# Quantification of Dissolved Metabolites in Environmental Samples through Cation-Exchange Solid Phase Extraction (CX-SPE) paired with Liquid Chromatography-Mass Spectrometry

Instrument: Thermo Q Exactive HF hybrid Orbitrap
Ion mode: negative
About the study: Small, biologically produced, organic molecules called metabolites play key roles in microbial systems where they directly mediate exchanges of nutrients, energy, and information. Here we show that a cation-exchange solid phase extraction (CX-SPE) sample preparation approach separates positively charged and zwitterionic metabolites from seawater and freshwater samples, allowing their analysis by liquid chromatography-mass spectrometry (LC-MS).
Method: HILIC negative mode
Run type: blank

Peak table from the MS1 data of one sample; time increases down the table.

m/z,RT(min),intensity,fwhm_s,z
210.060,0.30,3.8e5,15,1
215.074,0.30,3.4e5,23,-
72.008,0.30,3.0e5,47,-
73.028,0.30,2.7e5,48,-
141.001,0.30,2.0e5,17,-
224.013,0.30,1.3e5,77,-
212.131,0.30,1.2e5,15,-
212.017,0.30,1.0e5,6,-
69.045,0.30,9.7e4,16,-
166.957,0.30,8.2e4,64,-
283.629,0.30,7.0e4,24,-
117.045,0.30,6.7e4,23,-
211.280,0.30,6.4e4,8,-
61.036,0.30,5.7e4,20,-
129.030,0.30,5.7e4,19,-
227.792,0.30,5.3e4,7,-
117.091,0.30,4.9e4,48,-
167.053,0.31,1.3e5,13,-
129.055,0.31,8.3e4,87,-
148.113,0.31,7.3e4,12,-
212.875,0.31,6.2e4,34,-
87.027,0.31,4.9e4,21,-
100.985,0.33,3.4e5,173,-
272.019,0.33,1.8e5,76,-
145.983,0.33,5.6e4,14,-
228.932,0.34,6.8e4,18,-
215.094,0.34,5.4e4,30,-
122.024,0.34,5.3e4,29,-
147.056,0.34,5.1e4,30,-
61.005,0.34,4.8e4,10,-
122.967,0.36,2.1e5,77,-
115.003,0.36,1.4e5,20,-
162.960,0.38,9.5e4,52,-
179.057,0.38,7.9e4,24,-
212.019,0.38,7.8e4,17,-
188.939,0.39,1.2e5,49,-
115.039,0.39,9.3e4,88,-
238.128,0.39,8.4e4,77,-
61.010,0.39,6.0e4,26,-
116.959,0.39,5.3e4,19,-
100.039,0.41,2.8e5,87,-
235.122,0.41,1.1e5,78,-
101.023,0.41,9.2e4,66,-
218.068,0.42,4.8e4,13,-
119.048,0.42,4.6e4,27,-
312.012,0.44,9.2e4,68,-
420.171,0.44,5.1e4,75,-
152.071,0.44,4.7e4,78,-
143.034,0.46,9.6e4,81,-
84.044,0.46,9.0e4,25,-
187.098,0.46,5.1e4,9,-
199.098,0.46,4.8e4,76,-
124.051,0.47,4.0e5,19,-
122.035,0.47,4.0e5,7,-
95.024,0.47,3.8e5,18,-
66.009,0.47,3.4e5,6,-
138.067,0.47,3.3e5,10,-
177.078,0.47,3.1e5,8,-
107.024,0.47,2.9e5,19,-
123.067,0.47,2.5e5,7,-
198.079,0.47,2.5e5,23,-
116.024,0.47,2.3e5,8,-
149.046,0.47,2.3e5,8,-
97.040,0.47,2.3e5,14,-
134.072,0.47,2.3e5,8,-
161.083,0.47,2.1e5,7,-
67.029,0.47,1.9e5,18,-
174.078,0.47,1.8e5,7,-
161.046,0.47,1.7e5,26,-
190.073,0.47,1.6e5,22,-
119.061,0.47,1.6e5,23,-
135.056,0.47,1.5e5,23,-
137.035,0.47,1.5e5,39,-
94.040,0.47,1.4e5,6,-
146.035,0.47,1.3e5,32,-
201.078,0.47,1.3e5,46,-
160.062,0.47,1.3e5,11,-
104.024,0.47,1.2e5,7,-
151.062,0.47,1.1e5,8,-
152.046,0.47,1.1e5,8,-
148.062,0.47,1.0e5,8,-
93.045,0.47,1.0e5,5,-
164.082,0.47,9.5e4,7,-
169.052,0.47,9.3e4,9,-
239.106,0.47,9.3e4,19,-
115.029,0.47,9.2e4,11,-
188.057,0.47,8.8e4,23,-
119.035,0.47,7.9e4,4,-
122.071,0.47,7.6e4,24,-
237.090,0.47,6.6e4,27,-
164.057,0.47,6.2e4,25,-
172.071,0.47,5.8e4,19,-
178.062,0.47,5.7e4,24,-
178.073,0.47,5.3e4,25,-
252.101,0.47,5.1e4,24,-
172.051,0.47,5.1e4,12,-
139.062,0.47,5.0e4,13,-
226.074,0.47,4.7e4,37,-
188.083,0.47,4.6e4,9,-
128.034,0.49,1.3e5,52,-
